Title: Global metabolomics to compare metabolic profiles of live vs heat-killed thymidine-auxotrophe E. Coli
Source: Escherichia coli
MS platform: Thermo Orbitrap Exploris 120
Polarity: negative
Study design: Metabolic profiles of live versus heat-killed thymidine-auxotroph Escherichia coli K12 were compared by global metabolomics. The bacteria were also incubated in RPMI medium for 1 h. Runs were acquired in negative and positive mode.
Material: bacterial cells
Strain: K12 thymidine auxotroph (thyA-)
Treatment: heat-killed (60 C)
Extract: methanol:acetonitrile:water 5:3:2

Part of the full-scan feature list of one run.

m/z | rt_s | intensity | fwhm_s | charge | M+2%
117.929 | 25 | 1.7e5 | 2 | - | -
80.002 | 25 | 1.1e5 | 21 | - | -
126.965 | 25 | 5.7e5 | 3 | - | -
127.001 | 25 | 3.5e5 | 3 | - | -
116.972 | 25 | 1.1e5 | 9 | - | -
136.892 | 26 | 1.6e5 | 3 | - | -
158.893 | 27 | 9.2e4 | 1 | 1 | -
89.024 | 27 | 1.4e5 | 4 | - | -
141.017 | 27 | 5.4e5 | 4 | - | -
127.001 | 27 | 3.5e5 | 8 | - | -
141.017 | 29 | 5.4e5 | 5 | - | -
117.929 | 29 | 1.9e5 | 5 | - | -
516.629 | 29 | 1.1e5 | 2 | 2 | -
524.627 | 29 | 1.0e5 | 2 | 2 | -
126.965 | 30 | 5.7e5 | 5 | - | -
595.664 | 30 | 3.6e5 | 2 | 2 | -
587.666 | 30 | 1.5e5 | 2 | 2 | -
143.916 | 30 | 1.4e5 | 11 | - | -
98.025 | 30 | 9.5e4 | 2 | - | -
808.623 | 30 | 3.4e5 | 2 | 3 | -
158.893 | 30 | 1.2e5 | 5 | - | -
941.247 | 30 | 9.3e4 | 2 | 2 | -
176.950 | 30 | 9.3e4 | 15 | - | -
614.148 | 30 | 7.0e4 | 2 | 3 | -
112.986 | 30 | 2.1e5 | 17 | - | -
668.165 | 30 | 1.5e5 | 2 | 3 | -
822.627 | 30 | 1.5e5 | 1 | 3 | -
921.725 | 30 | 1.3e5 | 2 | 2 | -
860.221 | 30 | 6.3e4 | 2 | 2 | -
442.651 | 30 | 6.1e4 | 2 | 2 | -
906.228 | 31 | 9.6e4 | 2 | 2 | -
763.697 | 31 | 6.6e4 | 1 | 2 | -
477.050 | 31 | 5.3e4 | 2 | - | -
217.003 | 31 | 4.3e5 | 11 | - | -
844.723 | 31 | 1.4e5 | 2 | 2 | -
925.750 | 31 | 1.1e5 | 2 | 2 | -
162.893 | 32 | 2.8e5 | 11 | - | -
783.219 | 32 | 5.7e4 | 2 | 2 | -
864.246 | 32 | 5.4e4 | 2 | 2 | -
497.053 | 32 | 5.2e4 | 2 | 2 | -
134.895 | 32 | 5.1e5 | 2 | - | -
307.034 | 32 | 8.5e4 | 1 | 2 | -
141.017 | 33 | 5.4e5 | 2 | - | -
117.929 | 33 | 1.7e5 | 5 | - | -
324.037 | 33 | 1.2e5 | 2 | - | -
397.039 | 33 | 6.2e4 | 2 | - | -
212.910 | 33 | 5.8e4 | 1 | - | -
213.908 | 33 | 4.9e4 | 1 | - | -
78.959 | 33 | 6.0e5 | 1 | - | -
150.889 | 33 | 1.3e5 | 1 | - | -
304.526 | 33 | 5.6e4 | 1 | - | -
174.947 | 34 | 3.8e5 | 1 | - | -
94.925 | 34 | 3.2e5 | 1 | - | -
534.582 | 34 | 1.1e5 | 2 | - | -
314.905 | 34 | 1.1e5 | 2 | - | -
157.863 | 34 | 7.3e4 | 3 | - | -
322.045 | 34 | 5.4e4 | 2 | - | -
296.820 | 34 | 5.0e4 | 2 | - | -
197.895 | 34 | 6.5e5 | 2 | 1 | -
146.046 | 34 | 6.0e5 | 1 | - | -
194.900 | 34 | 3.2e5 | 2 | - | -
178.884 | 34 | 2.9e5 | 2 | - | -
191.860 | 34 | 2.6e5 | 2 | - | -
216.928 | 34 | 2.4e5 | 2 | - | -
274.872 | 34 | 2.4e5 | 2 | - | -
254.913 | 34 | 2.0e5 | 1 | - | -
156.925 | 34 | 1.9e5 | 2 | - | -
198.893 | 34 | 1.5e5 | 2 | - | -
192.858 | 34 | 1.5e5 | 1 | - | -
292.924 | 34 | 1.3e5 | 1 | - | -
289.838 | 34 | 1.3e5 | 1 | - | -
171.006 | 34 | 1.3e5 | 1 | - | -
588.100 | 34 | 1.2e5 | 1 | - | -
257.811 | 34 | 1.2e5 | 2 | - | -
198.918 | 34 | 1.0e5 | 2 | - | -
208.867 | 34 | 1.0e5 | 2 | - | -
132.030 | 34 | 8.8e4 | 1 | - | -
336.887 | 34 | 7.7e4 | 2 | - | -
212.927 | 34 | 7.4e4 | 2 | - | -
158.925 | 34 | 7.4e4 | 1 | - | -
274.887 | 34 | 6.8e4 | 3 | - | -
275.055 | 34 | 6.0e4 | 2 | - | -
180.900 | 34 | 5.8e4 | 2 | - | -
439.086 | 34 | 5.7e4 | 2 | - | -
268.870 | 34 | 5.3e4 | 2 | - | -
214.884 | 34 | 5.1e4 | 3 | - | -
154.928 | 34 | 6.4e5 | 2 | - | -
153.869 | 34 | 5.6e5 | 2 | - | -
224.843 | 34 | 4.8e5 | 1 | - | -
287.841 | 34 | 4.6e5 | 1 | - | -
169.831 | 34 | 4.0e5 | 2 | - | -
208.935 | 34 | 3.9e5 | 1 | - | -
190.861 | 34 | 3.5e5 | 1 | - | -
89.024 | 34 | 3.4e5 | 1 | - | -
155.866 | 34 | 3.2e5 | 2 | - | -
177.860 | 34 | 2.9e5 | 2 | - | -
286.843 | 34 | 2.6e5 | 1 | - | -
226.840 | 34 | 2.2e5 | 2 | - | -
144.870 | 34 | 2.1e5 | 1 | - | -
324.529 | 34 | 1.7e5 | 2 | - | -
